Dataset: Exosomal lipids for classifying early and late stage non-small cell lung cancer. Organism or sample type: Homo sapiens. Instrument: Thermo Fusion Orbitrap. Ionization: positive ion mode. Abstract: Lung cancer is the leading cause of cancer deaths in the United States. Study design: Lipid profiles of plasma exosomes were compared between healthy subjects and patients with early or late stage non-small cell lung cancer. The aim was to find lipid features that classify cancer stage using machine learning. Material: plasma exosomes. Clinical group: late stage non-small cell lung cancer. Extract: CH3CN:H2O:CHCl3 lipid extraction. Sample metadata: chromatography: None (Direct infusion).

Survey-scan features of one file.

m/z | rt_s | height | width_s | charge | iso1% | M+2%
299.185 | 263 | 1.8e5 | 54 | - | - | -
626.608 | 263 | 1.8e5 | 243 | - | - | -
332.316 | 263 | 1.8e5 | 70 | - | - | -
474.291 | 263 | 1.7e5 | 65 | - | - | -
692.406 | 263 | 1.7e5 | 65 | - | - | -
599.444 | 263 | 1.7e5 | 22 | - | - | -
430.265 | 263 | 1.6e5 | 65 | - | - | -
606.546 | 263 | 1.6e5 | 22 | - | - | -
694.496 | 263 | 1.6e5 | 59 | - | - | -
277.180 | 263 | 1.6e5 | 81 | - | - | -
736.543 | 263 | 1.5e5 | 97 | - | - | -
752.749 | 263 | 1.5e5 | 172 | - | - | -
562.343 | 263 | 1.5e5 | 86 | - | - | -
582.458 | 263 | 1.5e5 | 22 | - | - | -
241.143 | 263 | 1.5e5 | 59 | - | - | -
901.805 | 263 | 1.5e5 | 243 | - | - | -
518.317 | 263 | 1.5e5 | 97 | - | - | -
340.394 | 263 | 1.4e5 | 38 | - | - | -
638.608 | 263 | 1.4e5 | 156 | - | - | -
267.159 | 263 | 1.4e5 | 38 | - | - | -
271.274 | 263 | 1.3e5 | 102 | - | - | -
251.164 | 263 | 1.3e5 | 48 | - | - | -
569.433 | 263 | 1.3e5 | 27 | - | - | -
606.370 | 263 | 1.3e5 | 113 | - | - | -
237.148 | 263 | 1.3e5 | 43 | - | - | -
494.405 | 263 | 1.3e5 | 43 | - | - | -
538.431 | 263 | 1.3e5 | 54 | - | - | -
269.175 | 263 | 1.1e5 | 59 | - | - | -
459.280 | 263 | 1.1e5 | 38 | - | - | -
636.556 | 263 | 1.1e5 | 32 | - | - | -
411.222 | 263 | 1.1e5 | 27 | - | - | -
200.237 | 263 | 1.1e5 | 48 | - | - | -
652.411 | 263 | 1.1e5 | 97 | - | - | -
191.107 | 263 | 1.1e5 | 59 | - | - | -
349.178 | 263 | 1.0e5 | 27 | - | - | -
1216.541 | 263 | 1.0e5 | 38 | - | - | -
342.264 | 263 | 9.8e4 | 54 | - | - | -
342.212 | 263 | 9.7e4 | 97 | - | - | -
700.484 | 263 | 9.5e4 | 70 | - | - | -
253.180 | 263 | 9.4e4 | 70 | - | - | -
253.143 | 263 | 9.2e4 | 38 | - | - | -
267.195 | 263 | 9.0e4 | 54 | - | - | -
281.175 | 263 | 8.7e4 | 38 | - | - | -
203.107 | 263 | 8.6e4 | 32 | - | - | -
256.263 | 263 | 8.4e4 | 22 | - | - | -
285.170 | 263 | 8.4e4 | 65 | - | - | -
233.154 | 263 | 8.3e4 | 48 | - | - | -
257.138 | 263 | 8.2e4 | 38 | - | - | -
878.817 | 263 | 8.2e4 | 243 | - | - | -
281.211 | 263 | 8.1e4 | 54 | - | - | -
279.195 | 263 | 8.0e4 | 22 | - | - | -
297.170 | 263 | 8.0e4 | 59 | - | - | -
328.248 | 263 | 8.0e4 | 32 | - | - | -
712.681 | 263 | 7.9e4 | 129 | - | - | -
333.204 | 263 | 7.8e4 | 48 | - | - | -
295.190 | 263 | 7.7e4 | 54 | - | - | -
203.143 | 263 | 7.6e4 | 59 | - | - | -
311.222 | 263 | 7.6e4 | 48 | - | - | -
197.117 | 263 | 7.5e4 | 70 | - | - | -
462.291 | 263 | 7.3e4 | 75 | - | - | -
227.128 | 263 | 7.3e4 | 43 | - | - | -
358.126 | 263 | 7.2e4 | 32 | - | - | -
225.148 | 263 | 7.2e4 | 54 | - | - | -
534.312 | 263 | 7.1e4 | 22 | - | - | -
610.489 | 263 | 7.1e4 | 59 | - | - | -
584.357 | 263 | 7.0e4 | 108 | - | - | -
325.201 | 263 | 6.9e4 | 38 | - | - | -
450.379 | 263 | 6.9e4 | 65 | - | - | -
452.278 | 263 | 6.8e4 | 54 | - | - | -
295.227 | 263 | 6.6e4 | 65 | - | - | -
692.480 | 263 | 6.6e4 | 22 | - | - | -
490.286 | 263 | 6.5e4 | 59 | - | - | -
600.556 | 263 | 6.4e4 | 237 | - | - | -
906.710 | 263 | 6.4e4 | 86 | - | - | -
540.330 | 263 | 6.4e4 | 108 | - | - | -
666.391 | 263 | 6.3e4 | 59 | - | - | -
223.096 | 263 | 6.1e4 | 75 | - | - | -
211.133 | 263 | 6.0e4 | 32 | - | - | -
612.432 | 263 | 5.9e4 | 54 | - | - | -
258.170 | 263 | 5.5e4 | 32 | - | - | -
202.078 | 268 | 4.6e6 | 86 | 1 | 17 | -
476.395 | 268 | 1.6e5 | 22 | - | - | -
203.086 | 274 | 1.5e6 | 248 | 1 | 16 | -
173.450 | 274 | 1.8e5 | 27 | - | - | -
1216.499 | 274 | 1.0e5 | 38 | - | - | -
202.078 | 285 | 5.1e5 | 18 | 1 | 0 | -
193.101 | 285 | 2.7e2 | 65 | - | - | -
200.062 | 291 | 1.3e3 | 65 | - | - | -
202.079 | 297 | 3.6e3 | 35 | - | - | -
192.093 | 297 | 1.0e3 | 65 | - | - | -
189.070 | 303 | 3.3e3 | 70 | - | - | -
200.061 | 303 | 7.1e2 | 59 | - | - | -
202.073 | 303 | 6.4e2 | 41 | - | - | -
1216.472 | 308 | 1.6e3 | 59 | - | - | -
202.080 | 308 | 1.2e3 | 53 | - | - | -
202.074 | 308 | 6.7e2 | 65 | - | - | -
206.105 | 308 | 4.7e2 | 65 | - | - | -
205.088 | 308 | 4.6e2 | 65 | - | - | -
346.015 | 308 | 4.1e2 | 47 | - | - | -
202.083 | 308 | 3.7e2 | 65 | - | - | -
778.593 | 308 | 2.8e2 | 53 | - | - | -
203.089 | 308 | 2.5e2 | 59 | - | - | -
203.081 | 314 | 9.1e4 | 35 | - | - | -
205.097 | 314 | 1.3e3 | 65 | - | - | -
202.081 | 314 | 1.1e3 | 59 | - | - | -
619.351 | 314 | 2.3e2 | 35 | - | - | -
187.213 | 314 | 2.2e2 | 53 | - | - | -
203.085 | 320 | 1.4e5 | 29 | - | - | -
202.079 | 320 | 1.8e3 | 65 | - | - | -
206.109 | 320 | 5.5e2 | 65 | - | - | -
201.065 | 320 | 5.0e2 | 47 | - | - | -
190.065 | 326 | 8.9e2 | 65 | - | - | -
778.538 | 326 | 5.1e2 | 65 | - | - | -
346.019 | 326 | 3.9e2 | 53 | - | - | -
202.080 | 332 | 8.8e2 | 65 | - | - | -
218.073 | 332 | 4.5e2 | 65 | - | - | -
202.082 | 332 | 4.1e2 | 65 | - | - | -
557.569 | 332 | 3.7e2 | 53 | - | - | -
216.081 | 338 | 7.7e2 | 65 | - | - | -
201.645 | 338 | 3.4e2 | 65 | - | - | -
594.161 | 355 | 2.3e5 | 17 | - | - | -
415.198 | 355 | 9.2e4 | 22 | - | - | -
590.426 | 361 | 1.3e6 | 22 | 1 | 31 | 4
634.453 | 361 | 1.3e6 | 22 | 1 | 34 | 5
678.479 | 361 | 1.2e6 | 22 | 1 | 35 | -
546.400 | 361 | 1.1e6 | 22 | 1 | 29 | -
722.505 | 361 | 9.9e5 | 22 | 1 | 37 | 7
300.202 | 361 | 9.2e5 | 32 | - | - | -
502.374 | 361 | 8.8e5 | 22 | 1 | 27 | -
548.504 | 361 | 8.2e5 | 38 | 1 | 33 | 6
766.531 | 361 | 6.8e5 | 27 | 1 | 41 | -
353.136 | 361 | 6.7e5 | 22 | 1 | 16 | -
458.348 | 361 | 5.8e5 | 22 | 1 | 24 | -
810.558 | 361 | 3.2e5 | 22 | 1 | 44 | -
371.146 | 361 | 3.0e5 | 27 | 1 | 20 | -
427.378 | 361 | 2.6e5 | 22 | 1 | 22 | -
444.405 | 361 | 2.6e5 | 22 | 1 | 26 | -
449.360 | 361 | 2.5e5 | 22 | 1 | 26 | -
384.217 | 361 | 1.8e5 | 22 | - | - | -
414.321 | 361 | 1.7e5 | 22 | - | - | -
714.588 | 361 | 1.4e5 | 22 | 1 | 39 | -
436.309 | 361 | 1.4e5 | 27 | 2 | 53 | -
458.322 | 361 | 1.3e5 | 27 | - | - | -
682.547 | 361 | 1.3e5 | 22 | 1 | 34 | -
638.520 | 361 | 1.3e5 | 22 | - | - | -
854.584 | 361 | 1.2e5 | 27 | 1 | 57 | -
686.557 | 361 | 1.2e5 | 27 | 1 | 35 | -
414.296 | 361 | 1.2e5 | 22 | 2 | 45 | -
700.572 | 361 | 1.1e5 | 22 | 1 | 45 | -
173.450 | 361 | 9.8e4 | 44 | - | - | -
402.228 | 361 | 9.7e4 | 22 | - | - | -
742.619 | 361 | 9.6e4 | 22 | - | - | -
728.604 | 361 | 9.2e4 | 22 | - | - | -
726.573 | 361 | 9.1e4 | 27 | - | - | -
214.253 | 361 | 9.0e4 | 22 | - | - | -
480.335 | 361 | 8.9e4 | 22 | - | - | -
604.442 | 361 | 8.5e4 | 22 | - | - | -
665.272 | 361 | 8.2e4 | 27 | - | - | -
692.494 | 361 | 8.2e4 | 22 | - | - | -
736.521 | 361 | 8.1e4 | 22 | 1 | 45 | -
683.283 | 361 | 7.8e4 | 27 | - | - | -
560.416 | 361 | 7.6e4 | 27 | - | - | -
397.187 | 361 | 7.1e4 | 22 | - | - | -
770.599 | 361 | 7.0e4 | 22 | - | - | -
648.468 | 361 | 6.9e4 | 27 | - | - | -
594.494 | 361 | 6.6e4 | 27 | - | - | -
516.390 | 361 | 6.2e4 | 27 | - | - | -
242.284 | 361 | 6.2e4 | 38 | - | - | -
672.541 | 361 | 5.9e4 | 22 | - | - | -
582.465 | 361 | 5.8e4 | 32 | - | - | -
780.547 | 361 | 5.8e4 | 33 | - | - | -
441.321 | 361 | 5.7e4 | 27 | - | - | -
586.541 | 361 | 5.0e4 | 22 | - | - | -
200.237 | 361 | 5.0e4 | 22 | - | - | -
600.468 | 361 | 4.8e4 | 22 | - | - | -
604.406 | 361 | 4.6e4 | 22 | - | - | -
367.196 | 361 | 4.5e4 | 49 | - | - | -
512.416 | 361 | 4.5e4 | 22 | - | - | -
740.552 | 361 | 4.5e4 | 27 | - | - | -
810.283 | 361 | 4.5e4 | 119 | - | - | -
852.802 | 361 | 4.5e4 | 33 | - | - | -
594.509 | 361 | 4.3e4 | 27 | - | - | -
824.770 | 361 | 4.3e4 | 33 | - | - | -
580.494 | 361 | 4.2e4 | 38 | - | - | -
524.361 | 361 | 4.1e4 | 22 | - | - | -
666.640 | 361 | 4.0e4 | 172 | - | - | -
420.319 | 361 | 3.7e4 | 70 | - | - | -
414.270 | 361 | 3.7e4 | 54 | - | - | -
511.328 | 361 | 3.6e4 | 65 | - | - | -
710.702 | 361 | 3.6e4 | 43 | - | - | -
696.687 | 361 | 3.6e4 | 167 | - | - | -
610.489 | 361 | 3.6e4 | 32 | - | - | -
433.331 | 361 | 3.5e4 | 59 | - | - | -
392.288 | 361 | 3.5e4 | 54 | - | - | -
638.608 | 361 | 3.2e4 | 152 | - | - | -
668.655 | 361 | 3.1e4 | 49 | - | - | -
724.718 | 361 | 3.0e4 | 75 | - | - | -
230.248 | 361 | 3.0e4 | 54 | - | - | -
313.274 | 361 | 3.0e4 | 27 | - | - | -
609.477 | 361 | 2.9e4 | 22 | - | - | -
